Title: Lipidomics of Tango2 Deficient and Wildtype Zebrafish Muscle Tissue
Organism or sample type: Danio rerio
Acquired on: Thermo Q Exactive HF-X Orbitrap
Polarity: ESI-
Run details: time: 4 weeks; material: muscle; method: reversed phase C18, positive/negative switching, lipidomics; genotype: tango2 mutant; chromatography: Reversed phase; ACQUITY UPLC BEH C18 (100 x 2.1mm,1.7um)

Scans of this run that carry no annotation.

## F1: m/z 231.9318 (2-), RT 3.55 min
52.6407 46
55.5921 50
58.4575 50
60.9178 49
68.6157 47
83.8170 54
84.9378 259
85.9456 83
98.9531 58
99.9249 970
100.9327 405
113.9406 81
115.9198 573
116.9279 505
127.8703 102
129.9355 397
141.9359 63
142.9435 379
143.9515 481
144.9225 220
147.5423 51
147.9465 155
157.9303 128
159.8593 54
160.0461 54
168.0706 54
175.9416 999
177.0315 48
181.8976 103
186.9341 541
187.9416 625
196.5129 46
212.6016 46
218.6606 144
218.6893 60
218.9243 131

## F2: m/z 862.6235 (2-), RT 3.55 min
60.8328 298
62.1135 101
67.7762 111
93.5579 107
100.5945 115
213.0147 284
215.3502 999
215.3759 423
251.7629 106
306.4807 115
407.8192 109

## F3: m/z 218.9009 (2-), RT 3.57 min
54.6151 147
55.4435 145
59.8062 178
60.6313 286
62.5810 142
63.5764 148
76.8326 165
80.7188 144
81.5785 186
83.0937 144
93.1342 153
126.0586 177
132.9902 227
135.0241 214
142.9918 178
154.9931 165
158.8936 168
160.8421 201
170.9872 424
174.9895 999
175.0376 321
178.9933 805
179.0094 213
190.9928 491
198.9818 576
198.9999 865
199.0177 217

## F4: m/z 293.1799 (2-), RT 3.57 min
96.9592 474
215.1246 61
215.1512 61
252.9900 22
272.9971 36
293.1800 999

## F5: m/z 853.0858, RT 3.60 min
213.0154 211
410.4481 103
458.1300 123
853.0885 999

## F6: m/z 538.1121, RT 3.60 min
70.0285 75
78.9579 139
122.8938 70
125.8723 450
126.8807 274
157.8636 113
168.8917 123
196.0375 92
251.2107 80
281.2484 161
288.2935 228
429.1055 999
502.1412 129

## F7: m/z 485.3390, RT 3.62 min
78.9581 45
196.0380 90
215.1964 82
288.2932 999
485.3402 79

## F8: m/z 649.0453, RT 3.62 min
60.9231 28
77.9054 14
78.9582 20
213.0152 38
347.0127 21
367.0192 17
387.0285 23
435.0240 211
580.0527 19
629.0383 17
649.0466 999

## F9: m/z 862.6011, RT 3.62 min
177.0045 687
183.8187 708
213.0146 999
551.0848 838

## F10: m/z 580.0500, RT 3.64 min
78.9579 12
171.9459 8
240.1105 10
295.2646 23
319.0330 8
367.0351 86
471.0332 7
491.0443 14
537.2128 9
559.0374 19
560.0428 18
576.7062 9
580.0499 999

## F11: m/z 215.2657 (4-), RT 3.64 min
60.9280 120
62.2947 54
79.8538 63
125.8725 999
128.9952 48
153.1281 81
157.8627 275
159.0418 66
166.9924 191
171.1026 72
182.8598 343
194.9880 387
195.0063 78
221.2285 42
301.6530 92
301.8107 42
317.9835 41
650.4134 49
775.7326 58

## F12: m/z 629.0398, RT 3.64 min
60.9246 21
60.9278 28
215.0192 47
215.0455 195
236.8979 14
289.2220 20
501.0167 19
559.8757 15
629.0395 999

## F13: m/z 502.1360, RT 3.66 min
125.8725 610
126.8802 260
141.8675 118
155.8834 66
157.8625 116
168.8913 81
429.1064 999

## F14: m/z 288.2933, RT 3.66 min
215.8106 37
215.8355 5
268.9839 6
288.2932 999

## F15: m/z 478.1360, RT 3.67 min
125.8726 49
196.0378 90
281.2491 999
405.1071 72

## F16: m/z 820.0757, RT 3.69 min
169.8450 122
178.2180 112
570.8430 153
654.2059 137
737.4700 141
749.2847 142
820.0754 999

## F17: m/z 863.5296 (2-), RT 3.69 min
153.2137 157
215.9726 624
215.9991 999
301.6574 325
387.0195 187
435.0201 444
436.0211 190
580.0452 251
629.0424 156

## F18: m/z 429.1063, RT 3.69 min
125.8725 499
126.8803 721
127.8697 46
128.8771 63
157.8631 75
215.9713 129
408.9921 45
429.1057 999

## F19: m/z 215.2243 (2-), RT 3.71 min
53.5662 42
60.9213 52
60.9251 94
116.9952 52
125.8724 999
126.8805 67
128.9955 83
153.1282 66
154.1320 52
157.8624 364
159.0418 94
164.9960 54
166.9924 296
167.0090 57
171.1027 56
182.8590 466
194.9875 413
195.0065 123
197.1184 51

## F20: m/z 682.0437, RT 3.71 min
78.9581 185
92.9951 71
117.9911 48
143.0111 235
143.0227 47
213.0140 347
219.0923 91
219.1169 100
229.0097 71
331.2862 51
410.1108 47
453.0341 999
462.7773 53
642.0698 49
650.0542 90
682.0452 485

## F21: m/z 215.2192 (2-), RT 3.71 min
60.5703 59
74.8943 42
115.0843 41
116.9948 91
122.8941 45
125.8724 999
126.8808 75
127.8694 46
128.9953 107
153.1284 89
157.8626 256
159.0424 62
166.9923 209
171.1027 64
182.8593 401
186.9998 46
194.9876 447
195.0070 101
197.1179 84
219.0844 144
235.5960 41

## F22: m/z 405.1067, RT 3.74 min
125.8725 258
126.8803 648
157.8622 44
364.9957 51
385.0042 55
405.1062 999

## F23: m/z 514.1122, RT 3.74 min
78.9583 85
101.8864 47
125.8723 239
126.8803 140
141.8681 79
157.8626 103
160.8427 70
204.0665 58
219.0071 275
224.0697 82
232.2688 55
288.2932 999
289.2963 388
405.1062 717
408.1532 62
411.7183 53
411.7836 68
478.1330 95

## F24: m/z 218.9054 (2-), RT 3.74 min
50.2987 88
50.7669 87
51.1422 93
55.8502 104
60.5738 245
67.8117 102
76.3145 94
78.3121 114
99.8953 118
132.9897 138
135.0246 152
160.8417 999
170.9867 447
174.9894 765
175.0369 248
178.9921 558
179.0116 166
190.9920 312
193.7184 112
198.9811 505
199.0009 621
199.0170 155
201.8353 237
201.8818 123

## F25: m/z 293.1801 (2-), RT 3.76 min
96.9591 521
215.3755 95
252.9897 33
272.9958 30
293.1798 999

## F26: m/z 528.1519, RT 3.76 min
125.8724 558
126.8803 247
127.8694 199
128.8773 130
141.8680 127
155.8830 95
157.8624 143
159.8599 53
168.8909 82
241.8930 40
455.1193 999
498.0894 41

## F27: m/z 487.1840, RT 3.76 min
60.9263 67
73.0398 318
78.9582 109
140.0108 64
156.9546 50
184.9503 97
196.0385 127
197.0406 68
259.1067 501
288.2928 545
289.2964 999
290.2992 677
342.6817 44
428.0927 55
487.1856 305

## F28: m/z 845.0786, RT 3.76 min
60.9213 965
301.7032 999
341.7673 336
701.6508 526
845.0732 652

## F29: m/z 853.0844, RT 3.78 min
146.1719 117
213.0145 178
845.8809 132
853.0892 999

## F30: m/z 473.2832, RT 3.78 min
125.8726 85
127.8696 52
128.8774 16
148.9094 14
205.1599 45
218.9697 21
218.9946 44
258.8536 12
270.0817 12
364.9841 12
412.9861 15
428.0949 35
429.0871 22
473.2835 999

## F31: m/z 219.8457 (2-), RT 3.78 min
60.7446 6
129.8664 11
159.8934 6
160.8416 135
184.8762 13
201.8349 21
201.8801 10
202.8865 16
215.9409 39
219.8455 999

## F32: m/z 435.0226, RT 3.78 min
78.9580 15
152.9952 76
215.9147 11
215.9402 44
327.0069 25
347.0118 21
367.0195 8
374.9950 10
415.0119 20
435.0232 999

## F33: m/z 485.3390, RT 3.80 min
78.9579 47
196.0379 97
288.2930 999
485.3415 76

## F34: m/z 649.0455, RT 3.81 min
120.9317 17
213.0145 24
347.0126 19
387.0266 19
435.0237 198
481.0091 18
501.0152 20
580.0505 24
629.0329 40
649.0455 999

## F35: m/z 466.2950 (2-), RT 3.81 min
78.9580 273
162.8388 78
164.8357 999
168.0425 100
269.2491 455
377.2468 61

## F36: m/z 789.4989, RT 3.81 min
59.9338 151
215.9061 999
215.9325 617
275.2027 481
328.9704 141
588.6238 171
789.5015 388

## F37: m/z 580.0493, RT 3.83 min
90.0288 7
153.1541 8
295.2646 70
318.1650 9
367.0353 88
471.0242 11
491.0432 12
559.0324 17
560.0411 25
573.8608 8
580.0500 999

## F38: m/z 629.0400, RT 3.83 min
60.9261 33
125.8379 16
152.1559 17
160.8419 37
215.0226 76
215.0487 177
239.2240 17
609.0215 21
629.0395 999

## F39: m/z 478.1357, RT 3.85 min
125.8724 566
126.8803 248
141.8675 109
155.8831 67
157.8624 76
168.8912 100
196.0381 44
281.2490 594
405.1062 999

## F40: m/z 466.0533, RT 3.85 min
78.9580 649
162.8394 71
164.8356 999
168.0425 243
196.0387 65
269.2491 941
377.2479 143
466.0542 240
